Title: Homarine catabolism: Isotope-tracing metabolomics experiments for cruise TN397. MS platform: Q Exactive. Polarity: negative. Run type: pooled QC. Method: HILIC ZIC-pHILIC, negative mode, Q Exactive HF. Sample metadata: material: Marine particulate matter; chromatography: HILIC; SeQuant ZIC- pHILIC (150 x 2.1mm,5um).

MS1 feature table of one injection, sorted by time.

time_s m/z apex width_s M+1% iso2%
1101 133.0399 9.0e4 7 - -
1101 225.0893 6.5e4 8 - -
1101 184.0625 5.9e4 8 - -
1101 94.0400 5.9e4 6 - -
1101 158.0465 5.9e4 8 - -
1101 165.0775 5.2e4 19 - -
1101 79.0290 5.0e4 11 - -
1101 156.0561 4.7e4 16 - -
1102 98.9549 8.0e4 7 - -
1105 61.0271 9.5e4 19 - -
1105 136.9392 9.1e4 10 - -
1105 134.8938 7.2e4 11 - -
1106 137.9398 1.2e5 145 - -
1111 68.0243 4.8e4 7 - -
1112 141.0008 7.8e4 98 - -
1113 157.0114 5.9e4 37 - -
1113 194.9056 5.4e4 79 - -
1113 283.6374 4.0e4 87 - -
1114 116.9276 4.2e5 58 - -
1114 184.0625 4.3e4 11 - -
1115 76.9869 1.9e5 6 - -
1115 61.0036 6.8e4 21 - -
1115 108.0387 4.8e4 10 - -
1115 216.0892 4.3e4 8 - -
1115 201.0781 4.2e4 6 - -
1115 132.0194 4.1e4 10 - -
1115 94.0036 4.0e4 11 - -
1116 61.0019 2.6e5 5 - -
1116 207.9530 4.6e4 20 - -
1117 213.0739 1.1e5 7 - -
1118 90.0087 2.9e5 7 - -
1118 61.9982 9.7e4 10 - -
1118 188.0575 5.7e4 8 - -
1118 205.0729 4.1e4 10 - -
1118 147.0305 4.0e4 8 - -
1119 272.9245 4.6e4 46 - -
1119 214.0812 9.0e4 25 - -
1120 172.9763 8.7e4 320 - -
1121 61.0173 4.7e5 5 - -
1121 95.0604 4.3e4 23 - -
1122 256.9469 5.6e4 132 - -
1123 61.0368 5.2e4 10 - -
1123 112.9846 4.7e4 66 - -
1126 61.9982 9.0e4 5 - -
1127 90.0087 3.1e5 12 - -
1127 190.0731 8.1e4 22 - -
1127 178.0618 7.4e4 6 - -
1127 135.0303 7.1e4 24 - -
1127 216.0891 6.4e4 11 - -
1127 184.0626 5.9e4 11 - -
1127 119.0354 5.5e4 10 - -
1127 133.0592 5.5e4 23 - -
1127 158.0717 4.1e4 7 - -
1128 165.0776 4.2e4 18 - -
1129 68.0243 4.7e4 11 - -
1129 108.0445 4.3e4 7 - -
1130 122.0350 3.6e5 12 - -
1130 66.0085 3.2e5 7 - -
1130 69.0083 1.5e5 9 - -
1130 65.9974 1.5e5 9 - -
1130 140.0457 8.6e4 7 - -
1130 79.0290 5.4e4 9 - -
1130 137.0460 4.3e4 14 - -
1130 191.0569 4.2e4 8 - -
1130 61.0431 4.2e4 10 - -
1131 158.9247 4.3e5 11 - -
1131 76.9869 2.0e5 7 - -
1131 147.0668 1.5e5 10 - -
1131 78.9579 1.4e5 12 - -
1131 177.0777 1.3e5 11 - -
1131 260.8615 6.0e4 10 - -
1131 151.0506 5.0e4 18 - -
1131 116.0344 4.5e4 53 - -
1132 145.0512 4.5e5 13 - -
1132 131.0355 3.5e5 9 - -
1132 163.0619 2.8e5 9 - -
1132 133.0510 2.6e5 9 - -
1132 162.0667 1.5e5 10 - -
1132 186.0781 1.2e5 9 - -
1132 116.0244 1.2e5 11 - -
1132 119.0241 1.2e5 8 - -
1132 187.0621 9.2e4 7 - -
1132 144.0559 9.1e4 7 - -
1132 61.0271 8.8e4 23 - -
1132 202.0732 7.6e4 10 - -
1132 61.0039 6.5e4 31 - -
1132 161.0826 6.2e4 24 - -
1132 158.0465 5.2e4 10 - -
1132 143.0355 4.4e4 8 - -
1132 162.0779 4.1e4 6 - -
1132 148.0622 4.1e4 7 - -
1132 142.0402 4.0e4 5 - -
1133 130.0401 2.5e5 12 - -
1133 118.0401 2.5e5 13 - -
1133 138.9314 1.5e5 13 - -
1133 119.0605 4.9e4 26 - -
1133 146.9203 4.3e4 10 - -
1133 179.0569 4.4e4 7 - -
1134 92.9589 5.0e4 15 - -
1139 228.0699 5.5e4 137 - -
1139 165.0407 4.0e4 13 - -
1140 211.9119 4.7e4 4 - -
1141 151.0393 4.3e4 8 - -
1143 201.0779 5.3e4 16 - -
1143 107.0371 4.6e4 12 - -
1143 61.0090 4.0e4 13 - -
1144 98.0349 7.9e4 17 - -
1144 256.9468 4.5e4 20 - -
1144 119.0605 4.0e4 20 - -
1145 61.0369 4.8e4 7 - -
1146 65.9974 1.9e5 9 - -
1146 69.0083 1.6e5 14 - -
1146 114.0187 1.2e5 24 - -
1146 76.0029 9.0e4 15 - -
1146 104.0244 6.8e4 16 - -
1147 173.0463 7.9e4 20 - -
1147 131.0355 3.8e5 15 - -
1147 115.0755 3.8e5 135 - -
1147 105.0448 3.7e5 16 - -
1147 101.0234 2.7e5 240 - -
1147 91.0210 2.6e5 99 - -
1147 159.0669 2.3e5 11 - -
1147 119.0241 1.3e5 7 - -
1147 89.0134 1.3e5 17 - -
1147 125.0347 1.2e5 16 - -
1147 160.0510 1.1e5 11 - -
1147 133.0398 8.4e4 14 - -
1147 214.0808 7.4e4 35 - -
1147 108.0387 5.1e4 19 - -
1148 61.0175 3.8e5 9 - -
1148 100.9846 1.2e5 193 - -
1148 82.9599 5.1e4 30 - -
1148 185.0827 4.6e4 23 - -
1148 112.0143 4.2e4 52 - -
1148 93.0448 4.1e4 7 - -
1149 130.0401 3.2e5 15 - -
1149 191.0571 4.9e4 13 - -
1149 113.0234 4.2e4 16 - -
1150 136.0508 4.7e5 16 - -
1150 82.0287 4.7e5 17 - -
1150 134.0351 4.2e5 15 - -
1150 120.0557 4.2e5 16 - -
1150 66.0085 4.1e5 10 - -
1150 81.0447 4.1e5 18 - -
1150 163.0619 4.0e5 10 - -
1150 95.0240 3.8e5 15 - -
1150 110.0349 3.3e5 15 - -
1150 107.0241 3.0e5 15 - -
1150 118.0401 2.9e5 16 - -
1150 133.0510 2.9e5 15 - -
1150 108.0193 2.9e5 10 - -
1150 93.0083 2.7e5 15 - -
1150 107.0434 2.7e5 15 - -
1150 157.0513 2.6e5 14 - -
1150 150.0666 2.3e5 17 - -
1150 121.0398 2.2e5 14 - -
1150 171.0670 2.1e5 15 - -
1150 149.0461 2.1e5 7 - -
1150 138.0665 1.9e5 13 - -
1150 147.0669 1.7e5 18 - -
1150 111.0190 1.7e5 18 - -
1150 187.0621 1.7e5 5 - -
1150 189.0778 1.6e5 14 - -
1150 84.0192 1.5e5 8 - -
1150 161.0462 1.3e5 15 - -
1150 94.0287 1.3e5 11 - -
1150 96.0557 1.3e5 15 - -
1150 152.0458 1.1e5 15 - -
1150 166.0617 1.1e5 16 - -
1150 202.0732 9.8e4 15 - -
1150 123.0191 9.6e4 21 - -
1150 198.0783 9.6e4 11 - -
1150 134.0715 9.3e4 17 - -
1150 120.0194 9.1e4 20 - -
1150 140.0458 9.1e4 17 - -
1150 160.0622 8.1e4 15 - -
1150 135.0303 7.8e4 16 - -
1150 158.0466 7.8e4 11 - -
1150 179.0570 6.9e4 12 - -
1150 94.0036 6.6e4 18 - -
1150 94.0400 6.3e4 11 - -
1150 137.0460 5.9e4 15 - -
1150 79.0290 5.7e4 13 - -
1150 165.0776 5.4e4 16 - -
1150 174.0780 5.2e4 13 - -
1150 123.0302 4.8e4 7 - -
1150 193.0729 4.4e4 19 - -
1150 172.0511 4.1e4 8 - -
1150 97.0033 4.0e4 7 - -
1151 117.0195 6.9e4 7 - -
1153 90.0087 3.0e5 14 - -
1153 76.9869 3.0e5 4 - -
1153 188.0574 6.1e4 9 - -
1153 183.0671 5.8e4 16 - -
1153 216.0891 5.4e4 16 - -
1154 121.0510 3.7e5 14 - -
1154 78.9178 1.9e5 4 - -
1154 136.9391 1.8e5 4 - -
1154 80.9157 1.6e5 10 - -
1154 98.9548 1.3e5 4 - -
1154 134.8938 9.5e4 9 - -
1154 135.0668 6.4e4 17 - -
1154 115.0292 4.5e4 21 - -
1154 61.0114 4.2e4 12 - -
1156 99.0077 4.4e4 39 - -
1157 61.9982 8.1e4 5 - -
1162 115.0754 3.4e5 13 - -
1162 61.0271 7.9e4 40 - -
1163 134.9810 1.8e5 70 - -
1165 256.9468 5.4e4 17 - -
1166 199.1700 5.8e4 5 - -
1167 174.9405 4.3e4 6 - -
1168 116.9276 3.2e5 93 - -
1169 164.0823 4.1e4 10 - -
1173 66.0085 2.0e5 12 - -
1175 61.0006 4.5e5 9 - -
1175 61.9982 1.2e5 28 - -
1176 143.0706 4.3e4 10 - -
1177 140.0457 1.0e5 8 - -
1177 211.9120 5.3e4 6 - -
1177 116.0344 4.1e4 51 - -
1178 214.0808 1.1e5 21 - -
1178 139.0505 7.3e4 16 - -
1178 208.9497 5.5e4 51 - -
1178 176.0460 4.0e4 9 - -
1178 212.2366 4.0e4 14 - -
1179 148.0509 3.8e5 5 - -
1179 145.0512 3.8e5 9 - -
1179 120.0558 3.4e5 11 - -
1179 122.0350 3.3e5 6 - -
1179 134.0351 2.9e5 6 - -
1179 163.0619 2.9e5 10 - -
1179 131.0355 2.8e5 6 - -
1179 118.0401 2.7e5 9 - -
1179 121.0510 2.6e5 10 - -
1179 133.0511 2.6e5 7 - -
1179 130.0401 2.5e5 6 - -
1179 93.0083 2.4e5 6 - -
1179 107.0241 2.4e5 7 - -
1179 157.0513 2.2e5 6 - -
1179 90.0087 2.1e5 11 - -
1179 150.0665 1.9e5 6 - -
1179 159.0670 1.8e5 10 - -
1179 162.0667 1.7e5 6 - -
1179 121.0398 1.7e5 12 - -
1179 175.0620 1.6e5 6 - -
1179 171.0670 1.5e5 10 - -
1179 147.0669 1.4e5 6 - -
1179 96.0557 1.3e5 7 - -
1179 186.0780 1.2e5 7 - -
1179 119.0242 1.2e5 10 - -
1179 116.0244 1.1e5 7 - -
1179 133.0399 1.0e5 8 - -
1179 160.0510 9.1e4 21 - -
1179 146.0352 8.6e4 9 - -
1179 187.0621 8.5e4 18 - -
1179 202.0732 8.5e4 9 - -
1179 89.0134 8.5e4 14 - -
1179 198.0783 7.9e4 10 - -
1179 119.0605 6.9e4 21 - -
1179 184.0625 6.8e4 12 - -
1179 135.0303 6.7e4 11 - -
1179 210.0785 5.3e4 7 - -
1179 216.0890 5.2e4 20 - -
1179 161.0827 4.7e4 19 - -
1179 93.0191 4.5e4 10 - -
1179 203.0936 4.1e4 7 - -
1179 94.0401 4.1e4 8 - -
1180 190.0730 6.7e4 13 - -
1180 82.9599 4.8e4 68 - -
1180 85.0396 4.1e4 10 - -
1180 174.0780 4.1e4 7 - -
1181 215.0741 1.1e5 245 - -
1181 210.0594 8.7e4 23 - -
1181 283.6374 4.1e4 55 - -
1184 178.0617 5.9e4 26 - -
1184 201.0780 5.3e4 21 - -
1184 95.0604 5.0e4 23 - -
1184 193.0728 4.4e4 15 - -
1184 142.0402 4.4e4 21 - -
1184 115.0139 4.2e4 30 - -
1187 173.1039 2.2e5 21 - -
1188 143.1070 2.2e5 305 - -
1189 76.9869 4.5e5 5 - -
1189 66.0085 3.9e5 7 - -
1189 122.0350 3.2e5 11 - -
1189 110.0350 2.7e5 20 - -
1189 108.0193 2.1e5 18 - -
1189 125.0347 1.4e5 17 - -
1189 98.0349 7.9e4 31 - -
1189 76.0029 7.0e4 27 - -
1189 79.0290 6.8e4 7 - -
1189 94.0036 6.5e4 43 - -
1189 191.0570 6.0e4 37 - -
1189 135.0668 5.6e4 39 - -
1189 188.0573 4.9e4 12 - -
1189 115.0504 4.4e4 40 - -
1189 131.0817 5.8e4 20 - -
1191 138.0665 1.1e5 8 - -
1191 96.0081 9.4e4 30 - -
1191 92.9589 6.4e4 89 - -
1191 137.0460 6.1e4 22 - -
1191 158.0465 4.9e4 21 - -
1194 61.0175 4.1e5 18 - -
1196 211.9123 4.2e4 24 - -
1197 122.0349 2.4e5 4 - -
1199 148.1125 4.1e4 10 - -
1200 61.0085 5.1e4 6 - -
1201 84.0192 1.1e5 7 - -
1201 61.0359 1.0e5 25 - -
1201 166.0616 6.9e4 29 - -
1201 202.0732 6.5e4 36 - -
1201 151.0617 4.3e4 7 - -
1201 174.0668 4.2e4 26 - -
1202 136.0508 4.4e5 7 - -
1202 122.0350 3.6e5 5 - -
1202 95.0240 2.9e5 35 - -
1202 90.0087 2.4e5 7 - -
1202 108.0193 1.9e5 4 - -
1202 175.0620 1.6e5 28 - -
1202 159.0670 1.6e5 21 - -
1202 162.0667 1.3e5 10 - -
1202 137.0348 1.2e5 28 - -
1202 172.0623 9.2e4 22 - -
1202 164.0459 8.6e4 20 - -
1202 123.0191 7.3e4 25 - -
1202 84.0273 6.6e4 19 - -
1202 160.0622 5.4e4 7 - -
1202 92.0325 5.2e4 22 - -
1202 150.0302 5.2e4 36 - -
1202 79.0290 4.9e4 9 - -
1202 179.0570 4.9e4 27 - -
1202 161.0826 4.1e4 26 - -
1202 95.0604 4.1e4 21 - -
1204 207.9531 4.4e4 67 - -
1207 112.9846 5.2e4 52 - -
1208 129.0912 1.2e5 31 - -
1208 61.9982 8.3e4 15 - -
1208 216.0890 5.2e4 21 - -
1208 151.0506 4.9e4 10 - -
1208 119.0606 4.7e4 25 - -
1208 210.0785 4.0e4 8 - -
1210 133.0592 4.5e4 20 - -
1211 104.0244 6.4e4 20 - -
1211 179.0571 4.9e4 7 - -
1211 167.0570 4.2e4 7 - -
1212 136.0508 3.4e5 20 9 -
1212 66.0085 2.5e5 6 - -
1212 107.0434 2.0e5 21 - -
1212 76.9869 2.0e5 4 - -
1212 84.0192 9.3e4 11 - -
1212 76.0029 8.3e4 21 - -
1212 138.0301 8.3e4 34 - -
1212 126.0300 5.0e4 9 - -
1212 137.0460 5.0e4 9 - -
1212 147.0304 4.8e4 12 - -
1212 165.0776 4.7e4 46 - -
1212 108.0387 4.3e4 35 - -
1213 213.0739 9.5e4 34 - -
1213 61.0087 5.6e4 15 - -
1215 122.0350 2.7e5 3 - -
1215 154.0615 4.1e4 9 - -
1217 151.0393 4.4e4 45 - -
1218 115.0755 4.2e5 132 10 -
1218 143.0706 5.9e4 7 - -
1218 117.0911 4.7e4 93 - -
1218 212.2362 4.3e4 6 - -
1221 256.9468 4.8e4 84 - -
1223 61.0362 8.7e4 20 - -
1223 61.0270 8.3e4 20 - -
1223 151.0505 4.8e4 19 - -
1224 76.9869 4.0e5 7 - -
1224 73.0158 5.9e4 19 - -
1225 137.9398 1.2e5 87 - -
1227 135.9443 3.1e5 143 - -
1227 222.9298 5.1e4 63 - -
1228 122.0349 2.1e5 8 - -
1231 61.0175 3.4e5 5 - -
1231 129.0912 1.4e5 102 - -
1231 84.0273 4.8e4 22 - -
1231 154.0614 4.0e4 8 - -
1231 161.0825 4.1e4 7 - -
1234 61.0088 7.4e4 15 - -
1234 61.0041 7.1e4 27 - -
1235 118.0401 1.7e5 6 - -
1235 100.9846 1.1e5 77 - -
1235 201.0779 4.2e4 41 - -
1237 135.0303 4.1e4 10 - -
1238 116.0344 5.7e4 23 - -
1241 61.0270 8.3e4 12 - -
1242 135.9819 4.0e4 23 - -
1243 214.0800 9.5e4 32 - -
1243 263.9121 4.2e4 11 51 -
1246 61.0369 4.7e4 10 - -
1247 98.9658 4.7e5 7 - -
1253 61.0268 7.1e4 19 - -
1254 94.0036 4.9e4 16 - -
1255 272.9245 4.2e4 33 - -
1256 84.0192 9.0e4 13 - -
1256 187.0621 7.2e4 5 - -
